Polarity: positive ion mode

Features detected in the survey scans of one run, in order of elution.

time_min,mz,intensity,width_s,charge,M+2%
17.88,314.819,3.1e1,4,-,-
17.88,413.734,2.4e1,5,-,-
17.88,217.862,2.0e1,10,-,-
17.88,516.750,1.2e1,3,-,-
17.89,174.954,3.4e1,6,-,-
17.89,111.518,1.7e1,9,-,-
17.90,223.991,4.4e1,4,-,-
17.90,486.811,1.3e1,5,-,-
17.90,560.668,9.3e0,5,-,-
17.91,203.974,2.1e1,5,-,-
17.91,479.706,1.7e1,5,-,-
17.92,271.895,2.5e1,5,-,-
17.92,127.963,1.9e1,4,-,-
17.92,133.926,1.5e1,3,-,-
17.92,523.741,7.1e0,4,-,-
17.93,420.782,3.3e1,4,-,-
17.93,176.970,2.2e1,8,-,-
17.93,102.011,1.7e1,4,-,-
17.93,143.041,1.4e1,3,-,-
17.93,190.975,8.1e0,4,-,-
17.94,153.975,2.5e1,5,-,-
17.94,124.959,1.6e1,7,-,-
17.94,185.988,1.1e1,8,-,-
17.94,156.969,4.9e1,14,-,-
17.94,148.469,1.3e1,10,-,-
17.95,260.874,3.5e1,3,-,-
17.95,152.998,2.0e1,13,-,-
17.95,321.889,1.7e1,4,-,-
17.95,302.908,1.2e1,5,-,-
17.96,145.932,4.9e1,7,-,-
17.96,494.804,3.8e1,5,-,-
17.96,299.904,3.6e1,2,-,-
17.96,180.988,1.8e1,6,-,-
17.96,125.468,1.6e1,4,-,-
17.96,102.503,7.1e0,5,-,-
17.97,304.887,4.2e1,15,-,-
17.97,263.874,3.3e1,3,-,-
17.97,110.519,3.2e1,15,-,-
17.97,163.994,1.8e1,4,-,-
17.98,136.462,1.6e1,10,-,-
17.98,208.417,1.1e1,4,-,-
17.98,671.628,7.1e0,4,-,-
17.99,115.969,4.6e1,6,-,-
17.99,525.705,1.6e1,8,-,-
17.99,187.957,1.4e1,4,-,-
17.99,510.819,1.1e1,4,-,-
17.99,495.801,1.0e1,4,-,-
17.99,117.958,1.5e1,4,-,-
17.99,143.032,6.7e0,9,-,-
18.00,145.930,3.9e1,4,-,-
18.00,206.430,1.1e1,3,-,-
18.00,134.473,7.1e0,4,-,-
18.01,597.645,1.6e1,5,-,-
18.01,127.459,1.5e1,6,-,-
18.01,129.957,1.4e1,2,-,-
18.02,259.885,4.8e1,10,-,-
18.02,242.884,1.7e1,7,-,-
18.03,158.005,2.7e1,12,-,-
18.03,109.019,2.0e1,10,-,-
18.03,285.894,2.0e1,3,-,-
18.03,305.882,1.5e1,6,-,-
18.05,140.960,2.6e1,9,-,-
18.05,291.861,1.8e1,5,-,-
18.05,127.968,1.5e1,3,-,-
18.05,124.956,1.0e1,5,-,-
18.05,492.726,7.1e0,3,-,-
18.05,260.874,3.2e1,4,-,-
18.05,131.967,2.0e1,4,-,-
18.05,451.792,1.7e1,4,-,-
18.05,131.928,1.2e1,7,-,-
18.05,410.775,1.2e1,5,-,-
18.06,480.721,3.2e1,10,-,-
18.06,173.000,8.1e0,4,-,-
18.06,200.421,6.4e0,6,-,-
18.07,183.984,1.5e1,4,-,-
18.07,217.866,1.1e1,4,-,-
18.07,180.994,1.0e1,3,-,-
18.08,247.866,2.0e1,4,-,-
18.08,102.022,1.1e1,3,-,-
18.09,244.868,4.0e1,11,-,-
18.09,238.368,1.5e1,4,-,-
18.09,129.951,1.2e1,7,-,-
18.09,136.466,1.0e1,3,-,-
18.09,127.973,7.3e0,6,-,-
18.10,409.783,1.2e1,5,-,-
18.10,113.898,1.0e1,3,-,-
18.10,241.887,3.9e1,4,-,-
18.10,285.889,1.8e1,8,-,-
18.10,334.778,1.3e1,8,-,-
18.10,180.990,1.2e1,5,-,-
18.10,257.890,1.1e1,9,-,-
18.11,117.936,3.2e1,8,-,-
18.11,131.971,2.0e1,3,-,-
18.11,141.002,1.1e1,5,-,-
18.11,109.022,1.0e1,5,-,-
18.11,234.934,8.1e0,8,-,-
18.12,318.790,3.2e1,5,-,-
18.12,217.861,1.5e1,3,-,-
18.12,127.454,1.4e1,5,-,-
18.12,109.019,1.3e1,7,-,-
18.13,270.888,2.0e1,4,-,-
18.14,103.960,1.3e1,7,-,-
18.14,376.786,8.1e0,4,-,-
18.15,115.967,4.6e1,17,-,-
18.16,126.962,2.0e1,4,-,-
18.16,509.724,2.4e1,4,-,-
18.19,406.801,1.7e1,6,-,-
18.20,259.889,4.2e1,5,-,-
18.20,131.929,8.1e0,4,-,-
18.20,137.960,7.1e0,4,-,-
18.21,176.976,6.1e0,7,-,-
18.21,263.870,4.9e1,6,-,-
18.21,145.928,2.9e1,6,-,-
18.21,144.976,9.7e0,4,-,-
18.22,143.963,5.2e1,12,-,-
18.22,217.861,1.4e1,6,-,-
18.22,110.518,1.0e1,3,-,-
18.23,125.968,1.1e1,4,-,-
18.24,291.873,1.1e1,2,-,-
18.25,304.891,2.0e1,3,-,-
18.25,112.015,1.9e1,8,-,-
18.25,193.929,1.4e1,10,-,-
18.26,303.891,2.4e1,5,-,-
18.26,480.721,1.9e1,5,-,-
18.26,129.960,1.2e1,9,-,-
18.26,149.955,1.1e1,5,-,-
18.27,305.888,1.6e1,6,-,-
18.27,218.865,1.3e1,5,-,-
18.27,141.868,1.3e1,4,-,-
18.27,100.932,1.1e1,3,-,-
18.27,146.980,8.1e0,5,-,-
18.27,336.856,6.1e0,3,-,-
18.28,453.767,2.3e1,3,-,-
18.28,135.947,1.5e1,7,-,-
18.28,108.962,9.1e0,5,-,-
18.28,330.796,7.4e0,4,-,-
18.29,363.786,4.4e1,8,-,-
18.29,241.889,2.8e1,6,-,-
18.30,184.986,2.1e1,3,-,-
18.30,147.967,1.0e1,4,-,-
18.31,420.779,9.1e0,3,-,-
18.32,408.788,4.1e1,13,-,-
18.32,276.897,2.4e1,4,-,-
18.32,158.005,1.5e1,7,-,-
18.32,149.949,1.0e1,3,-,-
18.32,102.095,7.9e0,2,-,-
18.33,146.939,1.3e1,5,-,-
18.34,140.960,1.7e1,6,-,-
18.34,100.511,8.1e0,5,-,-
18.35,406.798,1.2e1,3,-,-
18.35,108.965,1.1e1,5,-,-
18.36,145.934,5.5e1,3,-,-
18.36,130.007,1.0e1,4,-,-
18.36,101.962,8.1e0,5,-,-
18.37,230.887,7.1e0,5,-,-
18.37,124.964,7.1e0,3,-,-
18.38,263.866,4.1e1,5,-,-
18.38,125.969,1.1e1,7,-,-
18.38,218.873,8.1e0,5,-,-
18.39,304.881,1.7e1,5,-,-
18.39,130.009,8.9e0,5,-,-
18.40,406.777,7.1e0,4,-,-
18.41,110.021,1.0e1,6,-,-
18.42,287.887,2.3e1,5,-,-
18.42,115.965,2.2e1,9,-,-
18.42,262.862,1.4e1,5,-,-
18.42,155.003,1.3e1,7,-,-
18.42,100.507,8.1e0,5,-,-
18.43,112.959,2.0e1,14,-,-
18.43,276.887,1.5e1,5,-,-
18.43,291.856,1.0e1,4,-,-
18.43,159.971,3.2e1,4,-,-
18.43,131.971,1.1e1,4,-,-
18.44,159.967,2.8e1,8,-,-
18.44,107.949,1.2e1,4,-,-
18.44,253.845,1.1e1,4,-,-
18.44,217.857,9.5e0,5,-,-
18.44,102.097,7.1e0,6,-,-
18.45,140.961,1.6e1,6,-,-
18.46,145.932,4.1e1,3,-,-
18.46,114.969,3.4e1,4,-,-
18.46,153.952,6.1e0,2,-,-
18.47,293.840,6.1e0,4,-,-
18.48,111.975,2.4e1,6,-,-
18.49,154.969,1.9e1,9,-,-
18.49,100.931,1.8e1,7,-,-
18.49,137.966,1.1e1,6,-,-
18.49,291.864,7.1e0,4,-,-
18.51,143.961,4.7e1,11,-,-
18.51,114.964,3.0e1,2,-,-
18.51,163.938,1.2e1,7,-,-
18.52,246.865,5.1e1,4,-,-
18.52,263.864,2.3e1,6,-,-
18.53,184.983,1.4e1,4,-,-
18.54,117.936,3.8e1,20,-,-
18.54,182.976,3.4e1,4,-,-
18.54,102.018,7.5e0,10,-,-
18.55,235.876,1.7e1,4,-,-
18.55,241.889,1.6e1,4,-,-
18.55,303.882,1.3e1,4,-,-
